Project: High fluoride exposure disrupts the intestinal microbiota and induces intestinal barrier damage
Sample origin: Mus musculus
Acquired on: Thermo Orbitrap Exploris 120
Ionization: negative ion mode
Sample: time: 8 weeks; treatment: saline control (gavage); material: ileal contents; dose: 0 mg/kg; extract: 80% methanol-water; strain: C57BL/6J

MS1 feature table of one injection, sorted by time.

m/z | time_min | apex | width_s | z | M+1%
133.9233 | 6.82 | 1.3e6 | 8 | - | -
582.5091 | 6.82 | 1.2e6 | 6 | 1 | 36
440.0736 | 6.82 | 1.2e6 | 3 | 1 | 24
616.4608 | 6.82 | 1.1e6 | 3 | 1 | 48
483.2770 | 6.82 | 1.1e6 | 5 | 1 | 32
487.3264 | 6.82 | 1.1e6 | 3 | - | -
293.1786 | 6.82 | 9.1e5 | 4 | - | -
453.3939 | 6.82 | 8.6e5 | 2 | 1 | 38
497.2930 | 6.82 | 8.2e5 | 6 | 1 | 45
335.1889 | 6.82 | 7.6e5 | 3 | 1 | 27
592.4899 | 6.82 | 7.6e5 | 6 | - | -
560.4345 | 6.82 | 6.9e5 | 4 | 1 | 43
450.3003 | 6.82 | 5.6e5 | 4 | - | -
507.2717 | 6.82 | 5.4e5 | 2 | - | -
586.5043 | 6.82 | 5.4e5 | 9 | 1 | 46
463.2872 | 6.82 | 5.0e5 | 4 | - | -
644.4804 | 6.82 | 4.9e5 | 6 | - | -
469.2616 | 6.82 | 2.9e6 | 6 | 1 | 36
398.1313 | 6.82 | 1.7e6 | 3 | 1 | 26
655.1971 | 6.82 | 1.6e6 | 6 | 1 | 44
146.9271 | 6.82 | 1.5e6 | 9 | - | -
737.5228 | 6.82 | 8.8e5 | 7 | - | -
654.5096 | 6.82 | 7.4e5 | 5 | 1 | 46
511.3082 | 6.82 | 6.1e5 | 6 | - | -
499.2720 | 6.82 | 6.0e5 | 6 | - | -
834.6304 | 6.82 | 5.9e5 | 3 | - | -
476.2772 | 6.82 | 5.7e5 | 3 | 1 | 31
187.9414 | 6.82 | 5.4e5 | 3 | - | -
701.6110 | 6.82 | 5.3e5 | 3 | - | -
113.9260 | 6.83 | 2.1e6 | 8 | - | -
591.4949 | 6.83 | 9.3e5 | 6 | - | -
405.3132 | 6.83 | 8.1e5 | 6 | 1 | 30
886.6609 | 6.83 | 5.2e5 | 6 | - | -
386.1925 | 6.83 | 5.1e5 | 3 | - | -
680.4552 | 6.83 | 6.6e5 | 7 | 1 | 64
84.9385 | 6.83 | 5.4e5 | 8 | - | -
552.2413 | 6.84 | 2.3e6 | 3 | 1 | 44
100.9369 | 6.84 | 1.6e6 | 6 | - | -
102.9377 | 6.84 | 1.3e6 | 7 | - | -
144.9306 | 6.84 | 1.1e6 | 6 | - | -
488.2927 | 6.84 | 5.3e5 | 3 | - | -
724.4571 | 6.85 | 6.2e5 | 3 | - | -
128.0099 | 6.86 | 4.2e6 | 8 | 1 | 4
475.3423 | 6.86 | 7.5e5 | 3 | 1 | 29
427.1995 | 6.87 | 1.2e6 | 2 | - | -
365.2454 | 6.87 | 9.1e5 | 2 | - | -
144.9172 | 6.87 | 8.8e5 | 4 | - | -
132.8676 | 6.87 | 8.7e5 | 8 | - | -
144.9320 | 6.87 | 6.9e5 | 3 | - | -
655.4423 | 6.87 | 5.3e5 | 4 | - | -
529.1192 | 6.87 | 2.1e6 | 3 | 1 | 44
654.4392 | 6.87 | 5.7e5 | 7 | - | -
412.2881 | 6.88 | 2.0e6 | 2 | 1 | 25
100.9298 | 6.88 | 1.4e6 | 4 | - | -
512.2133 | 6.88 | 1.2e6 | 2 | 1 | 37
341.1415 | 6.88 | 9.6e5 | 2 | 1 | 21
572.4804 | 6.88 | 7.5e5 | 5 | 1 | 50
354.3001 | 6.88 | 6.5e5 | 2 | 1 | 30
94.8088 | 6.90 | 5.0e5 | 2 | - | -
396.2236 | 6.90 | 9.2e5 | 3 | 1 | 23
373.1970 | 6.90 | 7.1e5 | 3 | - | -
380.2092 | 6.91 | 6.8e5 | 2 | - | -
94.8093 | 6.91 | 6.7e5 | 2 | - | -
433.1530 | 6.91 | 2.3e6 | 3 | 1 | 39
703.5717 | 6.91 | 5.3e5 | 2 | 1 | 59
418.3321 | 6.92 | 6.3e5 | 3 | - | -
100.9384 | 6.92 | 7.7e5 | 2 | - | -
689.5565 | 6.93 | 1.1e6 | 3 | 1 | 61
199.8046 | 6.93 | 1.0e6 | 15 | - | -
234.8194 | 6.95 | 1.2e6 | 15 | - | -
201.8586 | 6.96 | 6.4e5 | 20 | - | -
395.3520 | 6.96 | 6.1e5 | 12 | - | -
102.9318 | 6.99 | 2.4e6 | 1 | - | -
598.5029 | 6.99 | 1.5e6 | 19 | - | -
455.2460 | 7.00 | 1.1e6 | 8 | 1 | 41
670.4342 | 7.00 | 6.8e5 | 12 | 1 | 50
599.5056 | 7.02 | 6.2e5 | 18 | - | -
102.9376 | 7.02 | 5.2e5 | 1 | - | -
405.1729 | 7.02 | 2.5e6 | 3 | 1 | 26
200.8585 | 7.03 | 3.1e6 | 19 | - | -
380.3151 | 7.03 | 7.4e5 | 3 | 1 | 27
244.8481 | 7.03 | 6.8e5 | 18 | - | -
606.4839 | 7.03 | 5.1e5 | 8 | - | -
153.8682 | 7.03 | 6.7e5 | 12 | - | -
402.3003 | 7.03 | 3.4e6 | 3 | 1 | 26
502.2256 | 7.03 | 6.4e5 | 3 | 1 | 44
616.5151 | 7.05 | 1.4e6 | 10 | 1 | 43
688.4449 | 7.05 | 6.6e5 | 10 | - | -
565.2286 | 7.05 | 5.0e5 | 25 | - | -
112.9854 | 7.06 | 1.8e6 | 33 | - | -
407.2465 | 7.06 | 1.0e6 | 5 | 1 | 30
379.3207 | 7.07 | 1.9e6 | 6 | 1 | 24
100.9292 | 7.10 | 5.2e5 | 12 | - | -
368.3160 | 7.12 | 8.7e5 | 3 | 1 | 28
481.2618 | 7.13 | 1.0e6 | 10 | 1 | 42
312.8354 | 7.15 | 3.0e6 | 25 | 1 | 22
528.2413 | 7.18 | 8.9e5 | 3 | 1 | 37
383.3523 | 7.20 | 4.2e6 | 14 | 1 | 27
299.2585 | 7.21 | 4.5e6 | 4 | 1 | 19
284.8406 | 7.22 | 5.3e5 | 16 | - | -
431.1886 | 7.25 | 2.6e6 | 3 | 1 | 29
494.2570 | 7.27 | 6.1e5 | 4 | - | -
394.3317 | 7.27 | 1.3e6 | 4 | 1 | 29
425.2355 | 7.27 | 5.8e5 | 6 | 1 | 38
439.2510 | 7.27 | 5.0e5 | 6 | - | -
696.4059 | 7.27 | 7.2e5 | 8 | - | -
117.9284 | 7.28 | 3.8e6 | 1 | - | -
112.9854 | 7.29 | 3.6e6 | 17 | 1 | 4
411.2198 | 7.29 | 1.9e6 | 5 | 1 | 34
533.2911 | 7.29 | 7.9e5 | 19 | 1 | 38
100.9295 | 7.30 | 1.0e6 | 5 | - | -
102.9318 | 7.30 | 3.8e6 | 6 | - | -
623.4995 | 7.30 | 2.7e6 | 4 | 1 | 41
583.2551 | 7.30 | 2.7e6 | 5 | 1 | 44
100.9377 | 7.30 | 1.4e6 | 5 | - | -
443.2457 | 7.30 | 9.3e5 | 3 | 1 | 27
916.6681 | 7.30 | 7.2e5 | 3 | 1 | 80
114.9338 | 7.31 | 2.5e6 | 6 | - | -
353.1627 | 7.31 | 2.3e6 | 3 | 1 | 20
118.9266 | 7.31 | 1.6e6 | 5 | - | -
594.3946 | 7.31 | 1.1e6 | 3 | 1 | 47
100.9368 | 7.31 | 1.1e6 | 4 | - | -
689.5211 | 7.31 | 8.8e5 | 3 | 1 | 41
483.2770 | 7.31 | 8.2e5 | 15 | 1 | 36
165.0190 | 7.31 | 7.7e5 | 4 | - | -
476.2773 | 7.31 | 6.1e5 | 4 | 1 | 27
714.5068 | 7.31 | 5.3e5 | 10 | - | -
635.4153 | 7.31 | 1.8e6 | 3 | 1 | 43
100.9289 | 7.31 | 1.1e6 | 4 | - | -
100.9390 | 7.31 | 5.1e5 | 4 | - | -
479.2771 | 7.32 | 8.8e5 | 4 | 1 | 25
607.4216 | 7.32 | 5.2e5 | 8 | - | -
374.1311 | 7.32 | 2.3e6 | 4 | 1 | 25
442.1654 | 7.32 | 6.9e5 | 5 | 1 | 40
637.4307 | 7.33 | 1.2e6 | 4 | - | -
144.9173 | 7.33 | 5.5e5 | 3 | - | -
144.9310 | 7.34 | 6.4e5 | 4 | - | -
383.1884 | 7.35 | 1.1e6 | 1 | - | -
379.1572 | 7.35 | 8.3e5 | 2 | - | -
217.8535 | 7.35 | 5.6e5 | 3 | - | -
257.8560 | 7.36 | 6.8e5 | 3 | - | -
100.9295 | 7.36 | 5.3e5 | 4 | - | -
507.2721 | 7.37 | 2.0e6 | 12 | - | -
260.9158 | 7.38 | 9.2e5 | 3 | - | -
292.8528 | 7.38 | 5.0e5 | 8 | - | -
408.8461 | 7.39 | 1.1e6 | 3 | - | -
410.8413 | 7.39 | 7.6e5 | 3 | - | -
98.9390 | 7.39 | 3.3e6 | 2 | - | -
379.1573 | 7.39 | 8.2e5 | 1 | - | -
383.1888 | 7.39 | 8.1e5 | 1 | - | -
551.0935 | 7.39 | 7.3e5 | 3 | 1 | 25
558.7724 | 7.39 | 5.3e5 | 3 | - | -
440.7821 | 7.40 | 8.2e5 | 5 | 1 | 21
480.7564 | 7.40 | 5.4e5 | 3 | - | -
556.7769 | 7.40 | 5.4e5 | 3 | - | -
638.7153 | 7.40 | 2.7e6 | 2 | 1 | 16
104.9288 | 7.40 | 1.2e6 | 3 | - | -
332.8258 | 7.40 | 1.2e6 | 3 | - | -
514.7135 | 7.40 | 7.1e5 | 3 | 1 | 20
334.8221 | 7.40 | 5.3e5 | 3 | - | -
102.9334 | 7.41 | 2.9e6 | 3 | - | -
636.7194 | 7.41 | 1.6e6 | 2 | 1 | 18
148.9387 | 7.41 | 1.4e6 | 3 | - | -
494.7780 | 7.41 | 1.3e6 | 2 | 1 | 14
330.8300 | 7.41 | 1.2e6 | 3 | - | -
642.7081 | 7.41 | 8.2e5 | 2 | 1 | 18
90.9334 | 7.41 | 7.4e5 | 3 | - | -
296.8691 | 7.41 | 7.1e5 | 2 | - | -
196.9215 | 7.41 | 6.5e5 | 3 | - | -
298.8646 | 7.41 | 5.7e5 | 3 | - | -
130.9395 | 7.41 | 5.2e5 | 3 | - | -
786.6458 | 7.41 | 5.1e5 | 2 | 1 | 33
366.7835 | 7.41 | 1.6e6 | 3 | - | -
150.9342 | 7.41 | 6.6e5 | 3 | - | -
626.2240 | 7.42 | 2.6e6 | 3 | 1 | 31
322.8861 | 7.42 | 1.8e6 | 2 | 1 | 7
337.8616 | 7.42 | 1.2e6 | 2 | - | -
368.7789 | 7.42 | 1.2e6 | 3 | - | -
470.8167 | 7.42 | 7.9e5 | 2 | - | -
189.9312 | 7.42 | 7.1e5 | 2 | - | -
472.8122 | 7.42 | 6.5e5 | 2 | - | -
174.9558 | 7.42 | 2.0e6 | 2 | - | -
91.0035 | 7.42 | 1.9e6 | 7 | - | -
174.8636 | 7.42 | 1.4e6 | 6 | - | -
362.8744 | 7.42 | 1.2e6 | 6 | 1 | 28
351.8665 | 7.42 | 7.4e5 | 4 | 1 | 13
323.8718 | 7.42 | 5.3e5 | 3 | - | -
338.8582 | 7.42 | 4.1e6 | 3 | 1 | 11
486.7887 | 7.42 | 1.4e6 | 2 | 1 | 26
220.8487 | 7.42 | 7.5e5 | 5 | - | -
384.1601 | 7.42 | 6.1e5 | 2 | 1 | 28
176.8589 | 7.42 | 5.5e5 | 6 | 1 | 22
129.9361 | 7.43 | 3.2e6 | 4 | - | -
218.8531 | 7.43 | 1.8e6 | 8 | - | -
187.9415 | 7.43 | 5.8e5 | 4 | - | -
696.1657 | 7.43 | 5.3e5 | 9 | 1 | 33
174.9257 | 7.43 | 5.1e5 | 8 | - | -
231.9313 | 7.43 | 3.8e6 | 11 | - | -
796.5333 | 7.43 | 8.7e5 | 4 | 1 | 47
484.7888 | 7.43 | 5.6e5 | 3 | - | -
